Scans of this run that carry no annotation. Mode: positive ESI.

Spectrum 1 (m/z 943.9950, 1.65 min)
<mz_values>348.389 451.933 545.970 547.770 561.978 565.956 601.863 670.878 789.961 790.767 899.642 940.980 941.000 943.993</mz_values>
<intensity_values>6 4 10 4 3 3 4 5 6 4 7 4 5 100</intensity_values>

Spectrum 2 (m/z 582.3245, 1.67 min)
<mz_values>129.102 195.074 254.141 264.134 265.967 320.980 336.140 344.234 351.170 368.196 408.651 466.250 579.297 582.327</mz_values>
<intensity_values>22 9 17 9 21 15 27 14 27 14 8 14 15 100</intensity_values>

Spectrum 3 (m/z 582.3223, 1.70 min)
<mz_values>129.098 212.105 215.142 217.051 222.097 223.106 240.058 240.094 433.477 465.243 492.927 501.277 523.187 582.326</mz_values>
<intensity_values>8 8 12 8 7 9 6 6 9 6 10 7 6 100</intensity_values>

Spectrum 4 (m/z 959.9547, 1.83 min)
<mz_values>231.083 357.918 387.128 474.940 504.074 556.055 564.246 566.938 696.930 905.082 921.996 957.121 957.866 957.983</mz_values>
<intensity_values>24 25 18 17 14 19 14 13 21 18 21 18 15 100</intensity_values>

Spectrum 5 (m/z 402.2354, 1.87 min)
<mz_values>110.063 133.061 142.954 152.146 173.118 187.140 231.126 232.127 244.126 270.176 289.148 314.092 319.055 402.230</mz_values>
<intensity_values>12 15 13 25 15 12 18 33 11 15 19 11 17 100</intensity_values>

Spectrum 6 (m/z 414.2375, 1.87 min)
<mz_values>147.062 147.080 195.087 200.929 205.113 213.128 219.111 227.086 244.129 245.135 246.136 261.064 412.713 414.237</mz_values>
<intensity_values>14 11 13 10 14 12 10 13 100 45 5 10 18 12</intensity_values>

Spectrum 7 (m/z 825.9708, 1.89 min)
<mz_values>228.915 245.893 270.935 272.940 287.911 335.062 357.909 359.912 388.931 404.987 470.916 561.927 581.931 825.970</mz_values>
<intensity_values>7 10 7 6 5 5 6 11 5 5 12 8 6 100</intensity_values>

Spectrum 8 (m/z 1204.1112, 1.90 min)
<mz_values>202.002 279.196 283.104 284.105 284.121 285.121 286.181 334.184 886.887 943.892 943.984 944.993 949.585 1005.933</mz_values>
<intensity_values>6 5 100 7 9 6 7 5 7 5 91 18 8 5</intensity_values>

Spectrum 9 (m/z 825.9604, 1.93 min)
<mz_values>247.883 263.901 277.117 307.794 358.903 364.938 451.959 469.913 581.933 583.923 690.013 693.935 711.940 825.970</mz_values>
<intensity_values>8 16 6 7 8 6 7 11 9 9 6 14 8 100</intensity_values>

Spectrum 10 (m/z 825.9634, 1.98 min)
<mz_values>245.889 247.892 263.903 309.901 433.976 452.151 469.923 529.171 561.922 581.926 582.923 605.315 693.948 825.962</mz_values>
<intensity_values>12 8 11 7 7 6 8 7 7 6 9 6 6 100</intensity_values>

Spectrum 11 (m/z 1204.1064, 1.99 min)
<mz_values>283.107 284.068 284.118 288.196 301.121 320.201 543.223 686.252 727.344 851.254 943.725 943.987 944.990 1089.088</mz_values>
<intensity_values>100 8 20 4 7 8 4 4 5 4 4 74 12 4</intensity_values>

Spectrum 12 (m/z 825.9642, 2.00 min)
<mz_values>203.918 228.884 245.887 270.103 283.100 297.937 335.109 357.914 537.041 553.944 566.934 581.926 649.176 825.961</mz_values>
<intensity_values>14 11 11 12 22 11 11 13 10 11 11 18 13 100</intensity_values>

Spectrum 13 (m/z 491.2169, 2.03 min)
<mz_values>116.071 183.151 229.154 230.152 237.052 244.145 263.071 313.130 332.203 342.182 469.254 477.156 488.247 491.211</mz_values>
<intensity_values>17 30 100 32 21 17 39 20 23 21 23 16 19 37</intensity_values>

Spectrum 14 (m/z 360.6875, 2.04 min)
<mz_values>86.098 102.040 110.068 116.071 118.092 129.107 181.043 228.130 235.114 235.148 251.153 333.055 340.208 360.688</mz_values>
<intensity_values>18 22 41 100 22 17 18 21 20 18 22 25 19 41</intensity_values>

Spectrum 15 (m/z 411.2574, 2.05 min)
<mz_values>116.072 171.062 171.144 210.969 213.124 214.126 215.116 218.074 242.086 265.110 293.087 303.119 358.229 387.226</mz_values>
<intensity_values>7 7 16 5 100 11 8 5 5 3 4 4 5 4</intensity_values>

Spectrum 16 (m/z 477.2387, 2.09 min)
<mz_values>110.072 124.040 133.064 151.061 168.062 185.091 229.155 230.143 239.090 249.089 250.107 251.082 413.230 477.239</mz_values>
<intensity_values>11 21 16 15 11 13 100 12 15 33 14 16 14 46</intensity_values>

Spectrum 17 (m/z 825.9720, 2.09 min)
<mz_values>245.893 245.936 264.886 329.983 469.926 480.997 525.941 534.516 561.917 595.530 693.945 694.938 695.948 825.962</mz_values>
<intensity_values>12 8 9 7 18 10 7 8 8 7 25 10 8 100</intensity_values>

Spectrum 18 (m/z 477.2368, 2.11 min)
<mz_values>158.031 183.152 203.096 214.050 214.075 229.154 230.118 249.092 250.104 253.128 279.132 354.211 429.071 477.242</mz_values>
<intensity_values>9 11 8 18 8 100 8 57 13 8 7 8 7 47</intensity_values>

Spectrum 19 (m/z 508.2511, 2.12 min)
<mz_values>110.075 169.060 181.097 209.107 213.127 227.114 249.168 252.167 314.172 391.214 419.204 437.215 445.256 508.244</mz_values>
<intensity_values>42 11 11 9 10 26 10 10 13 25 17 10 9 100</intensity_values>

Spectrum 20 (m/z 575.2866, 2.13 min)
<mz_values>110.061 155.086 195.106 217.124 234.105 235.119 266.122 314.140 314.170 323.157 363.173 573.285 573.313 575.285</mz_values>
<intensity_values>31 30 29 82 34 31 75 33 62 37 73 36 40 100</intensity_values>

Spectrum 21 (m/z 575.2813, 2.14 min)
<mz_values>110.073 155.095 217.120 235.117 236.122 248.111 266.124 303.028 314.174 315.174 339.218 350.142 373.200 575.288</mz_values>
<intensity_values>35 26 97 57 40 25 33 26 100 27 32 29 38 67</intensity_values>

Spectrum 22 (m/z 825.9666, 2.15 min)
<mz_values>245.892 263.905 283.951 311.120 337.902 358.893 378.140 427.909 470.909 478.935 541.952 581.937 693.946 825.964</mz_values>
<intensity_values>30 22 13 11 25 14 11 13 14 11 19 18 26 100</intensity_values>

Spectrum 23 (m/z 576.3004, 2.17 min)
<mz_values>183.152 217.124 229.160 235.114 245.109 266.122 314.171 331.160 334.189 345.164 350.147 363.168 428.232 576.296</mz_values>
<intensity_values>16 32 17 45 21 51 100 17 19 15 18 22 17 50</intensity_values>

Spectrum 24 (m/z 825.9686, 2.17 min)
<mz_values>175.980 201.914 204.973 217.077 245.896 286.096 299.927 306.903 436.096 469.933 537.120 627.281 693.945 825.980</mz_values>
<intensity_values>7 5 7 7 8 6 8 6 9 8 6 8 18 100</intensity_values>

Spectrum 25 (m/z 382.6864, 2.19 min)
<mz_values>147.114 167.085 178.052 195.077 196.060 215.136 217.124 244.165 259.074 266.118 272.161 277.085 296.162 363.187</mz_values>
<intensity_values>27 26 24 35 23 30 21 100 61 25 22 26 20 23</intensity_values>

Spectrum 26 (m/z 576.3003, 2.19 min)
<mz_values>110.066 217.119 229.152 249.099 258.147 266.129 267.130 314.170 315.179 350.142 376.200 391.155 428.216 576.309</mz_values>
<intensity_values>24 58 33 52 24 23 36 100 26 65 25 27 26 49</intensity_values>

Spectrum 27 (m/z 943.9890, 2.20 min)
<mz_values>290.097 302.120 351.209 364.120 371.164 396.021 429.228 555.220 587.249 630.316 640.210 668.303 677.969 943.995</mz_values>
<intensity_values>17 12 12 9 11 19 9 12 9 12 14 9 11 100</intensity_values>

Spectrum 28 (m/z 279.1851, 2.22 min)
<mz_values>116.057 116.071 117.074 120.975 129.104 138.122 146.061 168.096 183.145 212.081 227.135 230.148 251.215 256.165</mz_values>
<intensity_values>28 100 41 20 24 15 16 20 15 19 15 25 15 20</intensity_values>

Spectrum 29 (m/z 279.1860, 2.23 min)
<mz_values>101.105 116.050 116.072 117.074 129.102 159.121 177.099 183.142 193.096 200.181 212.135 229.162 230.147 279.183</mz_values>
<intensity_values>7 13 100 15 11 7 7 14 7 6 6 8 34 7</intensity_values>

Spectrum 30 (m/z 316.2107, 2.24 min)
<mz_values>102.092 123.119 173.127 177.065 198.105 201.123 219.078 227.173 229.065 229.158 258.155 272.135 284.118 316.212</mz_values>
<intensity_values>35 15 22 9 7 53 11 16 15 13 22 12 9 100</intensity_values>

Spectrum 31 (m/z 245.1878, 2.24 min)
<mz_values>86.080 86.099 130.042 185.133 211.064 218.136 223.084 245.189</mz_values>
<intensity_values>14 28 8 8 10 5 7 100</intensity_values>

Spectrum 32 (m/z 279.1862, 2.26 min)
<mz_values>84.047 116.072 129.101 137.076 152.146 195.119 213.161 228.171 230.140 233.118 242.154 249.160 256.158 263.169</mz_values>
<intensity_values>9 100 31 16 12 13 14 23 17 8 9 11 8 11</intensity_values>

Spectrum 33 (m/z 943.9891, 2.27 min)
<mz_values>217.127 272.994 297.155 453.101 469.108 489.256 509.251 560.290 609.264 699.259 835.394 847.306 921.964 943.997</mz_values>
<intensity_values>6 6 8 5 8 6 8 15 5 12 8 6 8 100</intensity_values>

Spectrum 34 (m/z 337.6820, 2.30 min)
<mz_values>116.071 120.080 143.118 144.120 171.113 172.115 227.105 233.129 234.127 244.129 245.140 261.128 268.170 299.196</mz_values>
<intensity_values>33 10 84 12 67 18 12 10 7 100 11 7 11 7</intensity_values>

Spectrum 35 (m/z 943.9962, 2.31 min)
<mz_values>203.112 272.161 385.236 451.137 457.147 480.920 514.137 514.759 544.122 623.882 687.303 776.363 865.975 943.984</mz_values>
<intensity_values>15 11 10 9 12 12 15 9 10 11 9 13 9 100</intensity_values>

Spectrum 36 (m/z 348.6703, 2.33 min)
<mz_values>95.060 120.079 143.117 147.074 171.109 173.140 174.059 183.150 233.113 247.142 257.104 260.042 261.154 277.131</mz_values>
<intensity_values>40 32 83 38 100 34 36 26 28 35 43 37 36 30</intensity_values>

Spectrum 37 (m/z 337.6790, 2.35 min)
<mz_values>130.052 143.117 144.121 147.076 171.112 172.115 226.122 227.100 233.129 244.130 245.129 261.123 268.169</mz_values>
<intensity_values>4 55 7 4 42 4 2 7 10 100 9 7 4</intensity_values>

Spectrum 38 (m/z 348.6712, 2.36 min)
<mz_values>143.121 147.077 153.108 170.138 171.117 177.013 180.101 211.140 226.083 261.155 265.098 301.110 303.114 312.187</mz_values>
<intensity_values>60 44 29 22 100 11 27 12 24 33 27 24 22 23</intensity_values>

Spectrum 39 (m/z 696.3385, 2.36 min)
<mz_values>171.115 244.132 312.187 330.174 345.175 471.153 482.294 483.290 504.239 520.224 543.183 568.282 653.366 696.334</mz_values>
<intensity_values>21 7 9 9 8 9 9 8 8 10 10 19 13 100</intensity_values>

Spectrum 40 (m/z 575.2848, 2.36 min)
<mz_values>115.073 183.149 226.115 266.130 276.135 315.170 331.164 363.190 396.231 400.206 428.212 563.807 573.315 575.280</mz_values>
<intensity_values>27 35 32 29 33 38 28 27 31 30 100 31 55 94</intensity_values>

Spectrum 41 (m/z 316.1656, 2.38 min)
<mz_values>98.064 115.093 130.024 130.050 172.087 183.150 196.116 197.128 213.083 229.149 255.109 272.138 273.137 287.126</mz_values>
<intensity_values>15 12 14 13 13 27 13 14 18 66 47 100 30 13</intensity_values>

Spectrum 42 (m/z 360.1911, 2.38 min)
<mz_values>104.051 116.071 120.083 161.093 201.100 217.134 218.134 229.152 245.131 246.100 246.122 263.138 264.137 344.178</mz_values>
<intensity_values>18 65 17 20 42 26 37 100 75 23 19 81 23 22</intensity_values>

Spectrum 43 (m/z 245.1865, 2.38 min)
<mz_values>86.095 86.962 132.110 175.091 197.133 199.177 203.028 245.189</mz_values>
<intensity_values>29 5 13 10 13 12 15 100</intensity_values>

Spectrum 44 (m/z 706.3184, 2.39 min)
<mz_values>195.110 227.124 251.125 314.132 314.159 315.144 331.176 397.222 428.214 429.216 466.745 594.294 704.161 706.327</mz_values>
<intensity_values>19 20 17 24 18 19 16 17 100 27 19 17 16 50</intensity_values>

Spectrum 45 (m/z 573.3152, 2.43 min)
<mz_values>169.105 181.094 197.106 217.123 235.118 245.130 266.120 294.124 300.013 319.929 413.223 428.210 556.298 573.315</mz_values>
<intensity_values>6 6 9 17 15 6 8 8 9 6 6 13 6 100</intensity_values>

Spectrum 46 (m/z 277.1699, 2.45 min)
<mz_values>84.041 86.096 137.061 147.073 167.145 183.151 184.164 211.143 212.144 227.104 227.132 229.109 244.099 244.132</mz_values>
<intensity_values>22 22 18 51 18 83 18 72 20 55 30 21 43 100</intensity_values>

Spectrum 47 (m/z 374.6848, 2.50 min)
<mz_values>167.082 168.084 176.079 185.092 216.087 217.124 227.051 231.075 233.099 244.162 245.129 245.164 259.073 284.111</mz_values>
<intensity_values>81 19 14 59 14 17 17 14 43 100 20 20 34 15</intensity_values>

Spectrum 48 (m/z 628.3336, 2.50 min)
<mz_values>243.130 258.067 262.145 269.085 284.119 286.117 311.167 375.066 397.196 415.218 416.216 422.977 430.049 628.331</mz_values>
<intensity_values>15 11 9 11 15 9 12 8 16 100 15 11 11 39</intensity_values>

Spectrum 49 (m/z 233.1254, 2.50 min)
<mz_values>233.063 233.128 233.412</mz_values>
<intensity_values>20 100 5</intensity_values>

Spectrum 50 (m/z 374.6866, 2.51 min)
<mz_values>101.073 129.069 167.065 167.082 185.102 203.140 215.094 217.134 233.095 234.095 243.072 244.170 261.131 300.169</mz_values>
<intensity_values>25 24 50 96 27 26 27 64 90 37 29 100 25 26</intensity_values>

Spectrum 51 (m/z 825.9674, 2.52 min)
<mz_values>126.057 175.996 228.100 335.909 337.866 337.901 338.882 433.175 455.985 561.937 581.942 694.944 824.179 825.966</mz_values>
<intensity_values>6 6 8 6 6 8 7 6 6 6 6 6 5 100</intensity_values>

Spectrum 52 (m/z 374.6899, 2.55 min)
<mz_values>132.097 167.081 185.098 215.091 217.131 218.136 226.155 233.097 243.080 244.088 244.165 245.159 261.095 340.134</mz_values>
<intensity_values>6 41 22 23 9 7 9 31 12 7 100 10 14 17</intensity_values>

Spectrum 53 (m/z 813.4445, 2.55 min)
<mz_values>120.064 183.149 211.143 217.115 226.114 284.121 285.151 312.192 318.168 528.318 529.294 597.321 598.338 809.545</mz_values>
<intensity_values>27 40 63 72 28 28 59 100 60 84 29 40 40 24</intensity_values>

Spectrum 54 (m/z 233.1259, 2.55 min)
<mz_values>233.127 233.241</mz_values>
<intensity_values>100 6</intensity_values>

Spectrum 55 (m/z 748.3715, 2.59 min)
<mz_values>167.081 217.138 226.156 233.094 244.163 245.134 245.172 261.093 340.124 488.300 489.318 491.289 620.325 748.376</mz_values>
<intensity_values>9 14 17 32 58 19 20 20 11 14 10 10 10 100</intensity_values>

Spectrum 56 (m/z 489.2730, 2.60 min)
<mz_values>106.049 211.143 212.145 213.132 216.084 233.127 244.168 255.142 261.112 263.134 277.121 279.130 279.172 489.278</mz_values>
<intensity_values>21 40 29 24 23 100 22 21 36 24 26 49 36 91</intensity_values>

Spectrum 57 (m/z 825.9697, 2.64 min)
<mz_values>265.901 309.913 312.091 431.952 467.938 472.267 501.672 561.219 581.929 693.887 693.963 694.962 695.941 825.972</mz_values>
<intensity_values>10 10 12 14 10 11 11 10 10 11 17 12 13 100</intensity_values>

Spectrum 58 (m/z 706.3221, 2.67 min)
<mz_values>98.060 199.105 226.120 234.106 244.136 279.114 298.181 314.132 322.116 325.157 331.159 428.154 428.218 706.320</mz_values>
<intensity_values>12 13 19 19 33 22 11 13 14 12 35 12 100 66</intensity_values>

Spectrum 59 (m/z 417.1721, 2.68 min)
<mz_values>116.070 129.105 155.082 229.157 230.153 235.119 263.136 264.145 268.170 272.987 302.151 303.152 341.214 417.174</mz_values>
<intensity_values>4 4 5 7 8 4 10 5 4 4 30 7 5 100</intensity_values>

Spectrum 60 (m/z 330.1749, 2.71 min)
<mz_values>130.049 148.056 149.088 169.124 171.109 197.129 208.177 213.119 213.158 217.126 218.140 245.115 268.163 314.194</mz_values>
<intensity_values>29 26 22 34 38 23 28 25 24 23 36 100 60 32</intensity_values>

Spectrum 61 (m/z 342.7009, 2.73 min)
<mz_values>86.095 185.165 199.178 211.150 213.083 213.160 214.094 215.138 227.174 229.151 230.114 243.132 251.213 341.156</mz_values>
<intensity_values>19 39 28 22 29 19 13 58 22 26 59 100 13 16</intensity_values>

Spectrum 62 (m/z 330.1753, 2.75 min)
<mz_values>102.053 148.061 160.053 166.059 169.131 171.116 181.101 217.143 218.138 222.110 225.098 227.106 245.114 268.164</mz_values>
<intensity_values>44 32 14 12 15 46 16 17 13 15 25 13 100 22</intensity_values>

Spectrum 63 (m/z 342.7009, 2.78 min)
<mz_values>133.060 185.162 213.088 213.160 214.087 215.139 216.143 229.161 230.113 243.135 244.139 328.214 338.212 340.189</mz_values>
<intensity_values>22 13 65 17 9 49 6 12 79 100 18 7 6 9</intensity_values>

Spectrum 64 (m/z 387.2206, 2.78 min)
<mz_values>106.047 120.070 164.123 169.112 183.150 184.156 196.149 197.129 203.103 214.125 229.121 234.089 269.128 311.181</mz_values>
<intensity_values>100 27 36 27 43 24 30 76 28 45 56 24 36 52</intensity_values>

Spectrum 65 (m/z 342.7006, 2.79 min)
<mz_values>133.024 133.062 183.110 183.154 185.171 213.090 213.159 215.138 230.114 243.137 244.132 284.131 340.174 341.161</mz_values>
<intensity_values>11 40 12 15 16 96 27 49 83 100 19 12 15 12</intensity_values>

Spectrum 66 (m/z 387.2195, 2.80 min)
<mz_values>86.095 166.072 197.089 201.122 211.145 214.128 225.122 243.142 245.122 256.074 317.063 335.206 340.155 347.037</mz_values>
<intensity_values>47 32 41 100 71 45 68 37 56 35 47 44 39 37</intensity_values>

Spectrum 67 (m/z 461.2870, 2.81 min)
<mz_values>183.144 184.113 197.127 213.067 223.153 229.151 251.148 263.139 275.181 277.141 360.188 433.286 459.259 461.287</mz_values>
<intensity_values>23 21 76 18 57 61 68 100 22 23 52 21 67 69</intensity_values>

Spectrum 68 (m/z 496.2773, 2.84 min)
<mz_values>183.150 213.158 226.123 238.124 266.115 268.121 287.146 328.230 351.199 379.199 380.193 478.261 493.207 496.277</mz_values>
<intensity_values>81 11 17 22 45 12 14 20 100 32 28 16 11 73</intensity_values>

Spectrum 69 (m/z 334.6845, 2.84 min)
<mz_values>116.073 164.106 167.083 184.106 201.122 202.127 209.132 212.103 229.113 229.156 236.144 239.140 243.136 249.162</mz_values>
<intensity_values>20 23 12 18 98 12 15 100 30 17 12 13 14 14</intensity_values>

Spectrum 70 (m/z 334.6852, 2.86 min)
<mz_values>167.081 183.113 183.146 184.105 195.078 201.124 202.126 212.103 213.106 229.115 229.157 230.156 309.140 327.172</mz_values>
<intensity_values>26 8 13 8 8 100 10 33 15 12 39 9 13 8</intensity_values>

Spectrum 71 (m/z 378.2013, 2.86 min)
<mz_values>86.097 115.055 173.131 183.145 195.082 203.063 211.140 212.101 217.107 229.151 244.149 263.143 300.192 316.156</mz_values>
<intensity_values>49 29 42 43 32 34 25 98 35 100 28 28 37 41</intensity_values>

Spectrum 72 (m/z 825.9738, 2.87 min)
<mz_values>226.129 245.123 245.889 261.912 308.091 337.891 433.948 469.914 570.636 581.937 583.935 596.255 693.948 825.969</mz_values>
<intensity_values>9 9 14 10 8 13 8 19 10 15 9 9 9 100</intensity_values>

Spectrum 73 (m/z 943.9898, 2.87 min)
<mz_values>222.067 230.157 292.135 295.133 417.116 441.254 463.165 533.136 621.285 692.305 692.349 846.266 940.987 943.997</mz_values>
<intensity_values>13 10 15 13 13 9 16 12 10 11 10 11 13 100</intensity_values>

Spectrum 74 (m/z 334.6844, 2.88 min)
<mz_values>86.100 132.100 166.088 167.080 183.149 195.079 201.125 202.127 212.104 213.104 229.124 229.155 230.158 326.169</mz_values>
<intensity_values>9 6 6 6 7 9 100 12 49 7 24 77 12 11</intensity_values>

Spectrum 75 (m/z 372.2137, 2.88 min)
<mz_values>84.046 159.119 169.106 183.147 214.137 231.072 231.117 244.128 286.189 302.147 310.188 316.192 320.905 370.164</mz_values>
<intensity_values>100 57 54 31 33 43 28 39 43 30 35 37 41 52</intensity_values>

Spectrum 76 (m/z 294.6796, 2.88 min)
<mz_values>116.073 125.087 189.104 228.109 235.156 246.120 250.061 263.152 267.061</mz_values>
<intensity_values>24 16 14 19 100 11 15 81 15</intensity_values>

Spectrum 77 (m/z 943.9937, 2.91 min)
<mz_values>182.084 246.173 409.230 430.178 486.682 571.295 575.322 576.082 677.994 681.744 883.174 902.008 941.431 943.990</mz_values>
<intensity_values>8 9 7 11 9 8 7 7 9 8 10 8 10 100</intensity_values>

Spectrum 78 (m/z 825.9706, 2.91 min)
<mz_values>191.961 229.159 229.919 245.894 247.887 266.882 333.902 354.197 470.887 478.929 581.942 599.293 693.925 825.971</mz_values>
<intensity_values>14 13 12 11 11 15 11 13 12 15 25 22 13 100</intensity_values>

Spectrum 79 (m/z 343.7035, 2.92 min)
<mz_values>120.089 140.080 169.110 172.112 183.149 186.137 197.104 214.131 215.130 217.134 229.154 230.156 283.201 311.181</mz_values>
<intensity_values>7 4 14 6 8 8 13 27 5 4 100 11 4 16</intensity_values>

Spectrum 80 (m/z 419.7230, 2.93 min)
<mz_values>130.052 191.096 213.087 217.111 217.134 230.113 231.123 245.129 252.130 268.168 337.216 365.223 371.202 399.198</mz_values>
<intensity_values>7 5 10 6 14 100 13 12 6 9 17 16 5 6</intensity_values>

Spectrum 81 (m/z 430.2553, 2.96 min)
<mz_values>120.084 184.163 216.126 217.135 228.130 245.124 246.078 271.058 286.150 359.194 359.215 373.222 416.225 418.243</mz_values>
<intensity_values>27 27 69 100 28 92 28 37 27 37 48 48 27 27</intensity_values>

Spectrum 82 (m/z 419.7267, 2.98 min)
<mz_values>155.080 183.075 183.151 213.087 217.132 230.113 231.113 240.167 245.127 246.129 252.131 337.219 365.218 399.206</mz_values>
<intensity_values>8 5 16 10 8 100 10 5 12 7 20 19 18 7</intensity_values>

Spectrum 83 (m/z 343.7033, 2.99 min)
<mz_values>112.089 169.110 183.149 186.134 197.102 206.107 214.130 215.127 217.134 229.154 230.154 278.155 294.157 311.189</mz_values>
<intensity_values>5 14 5 5 17 4 28 4 4 100 17 7 4 10</intensity_values>

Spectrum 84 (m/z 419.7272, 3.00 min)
<mz_values>155.079 183.151 213.084 217.138 218.132 230.114 231.116 240.170 245.123 252.132 337.214 338.227 365.214 399.206</mz_values>
<intensity_values>10 14 15 16 8 100 15 6 7 9 13 5 9 10</intensity_values>

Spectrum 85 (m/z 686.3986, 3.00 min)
<mz_values>169.111 197.105 198.125 205.115 212.135 227.101 229.145 235.122 249.147 266.119 331.685 476.264 684.368 686.399</mz_values>
<intensity_values>8 11 10 11 14 7 16 9 10 10 8 11 11 100</intensity_values>

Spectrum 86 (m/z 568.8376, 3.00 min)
<mz_values>133.061 185.047 189.121 200.141 226.122 230.111 231.127 290.724 308.198 330.185 339.205 469.222 485.251 566.327</mz_values>
<intensity_values>16 13 14 19 21 100 33 13 12 17 12 14 14 13</intensity_values>

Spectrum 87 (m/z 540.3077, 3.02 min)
<mz_values>183.107 200.138 215.139 216.144 228.134 294.176 308.197 325.180 391.238 409.240 426.285 493.274 535.327 537.300</mz_values>
<intensity_values>7 42 100 14 26 6 14 6 6 9 5 7 5 12</intensity_values>

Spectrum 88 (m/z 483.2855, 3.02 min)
<mz_values>183.146 211.119 211.142 212.103 212.142 215.138 216.144 217.138 229.161 293.146 308.194 312.127 409.243 426.245</mz_values>
<intensity_values>16 7 12 8 15 100 25 7 7 9 12 7 7 7</intensity_values>

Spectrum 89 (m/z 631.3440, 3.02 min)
<mz_values>155.084 183.148 184.153 211.146 233.146 276.106 301.180 302.122 302.155 330.201 408.214 431.219 477.271 631.344</mz_values>
<intensity_values>29 59 17 45 23 20 18 19 19 53 18 21 17 100</intensity_values>

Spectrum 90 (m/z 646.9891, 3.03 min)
<mz_values>171.064 195.110 235.126 249.096 266.129 315.158 323.182 331.161 363.183 395.239 413.230 428.212 429.221 644.006</mz_values>
<intensity_values>30 27 41 32 62 38 27 89 46 30 27 100 64 40</intensity_values>

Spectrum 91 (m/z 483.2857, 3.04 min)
<mz_values>183.109 183.149 185.155 186.090 212.142 215.141 216.144 268.176 308.184 316.185 408.216 410.204 426.271 477.288</mz_values>
<intensity_values>8 14 8 7 9 100 22 7 8 8 10 8 11 8</intensity_values>

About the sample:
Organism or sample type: Staphylococcus aureus
Acquired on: maXis
Preparation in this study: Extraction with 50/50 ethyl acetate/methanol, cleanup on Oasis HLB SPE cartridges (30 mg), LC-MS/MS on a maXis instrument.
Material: bacterial isolate extract
Extract: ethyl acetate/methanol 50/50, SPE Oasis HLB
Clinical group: atopic dermatitis
Data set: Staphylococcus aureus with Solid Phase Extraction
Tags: metabolomics, LC-MS
Accession: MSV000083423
